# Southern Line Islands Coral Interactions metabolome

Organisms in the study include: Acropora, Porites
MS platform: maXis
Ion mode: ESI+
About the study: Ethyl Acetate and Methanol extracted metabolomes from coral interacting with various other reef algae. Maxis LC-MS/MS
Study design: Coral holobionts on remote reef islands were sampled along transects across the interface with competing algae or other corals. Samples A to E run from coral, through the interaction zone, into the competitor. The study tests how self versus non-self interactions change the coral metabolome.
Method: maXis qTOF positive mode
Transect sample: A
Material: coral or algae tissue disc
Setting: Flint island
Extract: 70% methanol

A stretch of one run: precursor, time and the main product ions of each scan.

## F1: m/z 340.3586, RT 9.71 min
strong (>30%): 340.3555
medium (5-30%): 130.1209 111.1129 139.1454 205.0818 173.1737 108.9976 135.1154 163.1598 95.0820 123.1210 170.1512 114.9387 51.0055

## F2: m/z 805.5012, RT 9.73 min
strong (>30%): 805.5047 415.1729 471.2349 527.2978
medium (5-30%): 563.2357 472.2399 675.3438 528.3017 581.2379 452.5237 582.2374 619.2803 803.5872 592.3970

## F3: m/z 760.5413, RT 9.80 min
strong (>30%): 691.4454
medium (5-30%): 226.9514 688.4500 184.0685 758.5367 386.9796 689.5610 692.4474 125.0889 169.0467 430.9064 757.5945 195.0900 691.5122

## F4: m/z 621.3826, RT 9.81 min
strong (>30%): 226.9523 619.4778 619.3945 569.4376 553.4543 133.0868 432.3785 158.9638 601.4989 393.2817 425.2457 308.1309 210.0771 351.2274

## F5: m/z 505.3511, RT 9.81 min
strong (>30%): 395.2372 393.2216 396.2418 503.4012 503.2834 281.0948 371.1554 405.2227 415.3990 416.2820 503.3557 503.4254 264.0952 269.9727

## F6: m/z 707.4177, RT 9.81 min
strong (>30%): 707.4119 705.4638 704.4644
medium (5-30%): 704.5608 175.0777 495.2985 624.4976 225.0793 158.9622 647.4582 215.1152 667.3768 146.0687 495.3561

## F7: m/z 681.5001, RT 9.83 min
strong (>30%): 308.1499 638.4584 540.4772 251.0914 541.4818 679.4556 269.1024 306.1295 290.1385 309.1557 164.0078 639.4600 364.2036 467.5377

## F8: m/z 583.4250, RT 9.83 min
strong (>30%): 225.0751
medium (5-30%): 226.0795 207.0652 179.0696 161.0603 197.0802 133.0619 180.0727 281.1306 581.2913 158.9617 208.0639 226.9505
weak (<5%): 134.0764

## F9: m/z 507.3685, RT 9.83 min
strong (>30%): 507.3619 505.3340
medium (5-30%): 395.2418 123.0782 441.2948 396.2464 393.2279 95.0905 505.4040 505.4373 393.2572 349.2057 475.4012 505.2052

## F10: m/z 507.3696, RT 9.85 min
strong (>30%): 505.3360 393.2130 371.1713
medium (5-30%): 492.5462 447.2820 504.4183 79.9040 504.7984 265.2197 373.2322 394.9425 266.1411 282.1003 355.6553

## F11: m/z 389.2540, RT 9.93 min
strong (>30%): 389.2496
medium (5-30%): 214.0856 386.1650 169.8315 387.2294 106.0644 125.0197 289.0813 287.1453 376.1857 107.0836 273.1144 301.1994 332.1732

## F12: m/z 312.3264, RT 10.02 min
strong (>30%): 312.3258 268.2682 109.0952 152.1350 245.0687 197.1109 109.9722 237.1046 268.1965 242.1484 154.1573
medium (5-30%): 283.1394 112.1095 171.0970

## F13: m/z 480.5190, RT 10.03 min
strong (>30%): 480.5147
medium (5-30%): 478.5368 177.0824 235.2265 450.9548 477.3068 116.0552 281.0934 389.2697 295.0892 318.2012 257.2695 347.2882 322.1296

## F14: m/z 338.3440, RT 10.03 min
strong (>30%): 121.0614 336.2505 123.0426 139.1124 95.0838 93.0722 110.0996 151.1105 128.1078 198.0958 202.1590 280.1165 296.3386 203.1138

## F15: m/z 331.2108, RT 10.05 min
strong (>30%): 331.2062
medium (5-30%): 233.0666 119.0829 123.0821 240.2645 113.0533 191.0161 110.1036 273.1769 107.8843 129.0691 270.1783 277.1158 255.9044

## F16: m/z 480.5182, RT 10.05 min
strong (>30%): 480.5117
medium (5-30%): 478.5351 323.1408 123.1175 123.9404 226.9508 391.3059 461.3906 251.1158 455.2672 178.1671 145.0791 301.1372 421.2996

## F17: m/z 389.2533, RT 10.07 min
strong (>30%): 387.2233 172.0225 177.0503 223.7893 329.1814 247.1415 168.1005 277.1057 136.0722 302.0704 223.0931 185.8819 193.0378 330.1842

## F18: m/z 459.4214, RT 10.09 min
strong (>30%): 459.4196
medium (5-30%): 457.4110 457.3649 457.3250 186.8902 389.2565 121.9630 209.0943 457.2912 369.2115 391.2103 125.1422 202.8300 319.2206

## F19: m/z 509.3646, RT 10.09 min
strong (>30%): 509.3594 507.3294
medium (5-30%): 254.2861 397.2364 398.2302 371.1656 506.3371 172.1130 193.0545 397.2821 110.0702 467.3744 490.5302 489.3181

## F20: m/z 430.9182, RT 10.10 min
strong (>30%): 158.9624 227.2599 236.9694 226.9642 295.1572 274.1649 189.0077 237.1411 227.0259 179.1063 245.1151 273.0817 377.1826 330.1775

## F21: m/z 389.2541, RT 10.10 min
strong (>30%): 387.2397 387.2807 219.0683 103.0543 331.1820 301.1477 255.0265 228.1369 369.2192 373.1153 127.1116 271.1772 287.1084 146.1047

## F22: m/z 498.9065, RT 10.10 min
strong (>30%): 226.9491
medium (5-30%): 158.9625 496.3354 496.4681 497.3413 181.0503 227.9487 497.2192 255.1232 337.1875 337.2721 455.3224 495.5320 497.3672

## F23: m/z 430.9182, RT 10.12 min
strong (>30%): 158.9617 226.9440
medium (5-30%): 390.3735 429.3307 176.9789 119.0851 260.2790 269.1913 305.1748 335.1475 123.1145 166.9105 219.0919 164.0912

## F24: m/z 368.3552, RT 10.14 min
strong (>30%): 282.3131 172.1658 144.1335 107.0829 167.1479 123.0427 97.0643 111.0831 186.8926 135.1154 158.1502 139.1073 185.1146 112.1155

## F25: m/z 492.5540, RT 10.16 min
strong (>30%): 490.5287 242.2877 489.4122 489.2245 121.0828 294.1690 473.3174 318.7932 243.2857 489.2574 287.0469 357.1410 489.3341 351.8083

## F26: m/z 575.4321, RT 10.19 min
strong (>30%): 575.4243 573.4840
medium (5-30%): 573.4105 223.0927 573.3453 572.4767 227.0522 205.1561 293.2957 307.1595 388.2360 165.0483 475.3765 167.0695

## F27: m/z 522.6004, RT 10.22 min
strong (>30%): 522.5947
medium (5-30%): 520.3981 519.3984 481.2369 520.3179 278.0964 237.0856 167.1444 407.2770 350.1270 177.0926 208.1367 321.1613 329.2447

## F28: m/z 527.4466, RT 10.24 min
strong (>30%): 197.0812 461.2853 525.3768 525.4193 524.6018 525.2864 417.1992 502.7450 114.1011 238.0427 375.3558 525.8557 158.9684 207.0612

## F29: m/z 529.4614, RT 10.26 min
strong (>30%): 529.4553
medium (5-30%): 527.4365 471.4147 226.9447
weak (<5%): 419.3203 493.7704 527.3599 347.3022 459.2636 137.0506 261.9577 121.1049 347.0685 197.1496

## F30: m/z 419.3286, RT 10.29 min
strong (>30%): 417.2523 417.3723 417.2635 169.0546 249.1883 291.1183 207.1249 93.0742 191.0645 250.1806 375.1720 348.3279 363.1676 374.2512
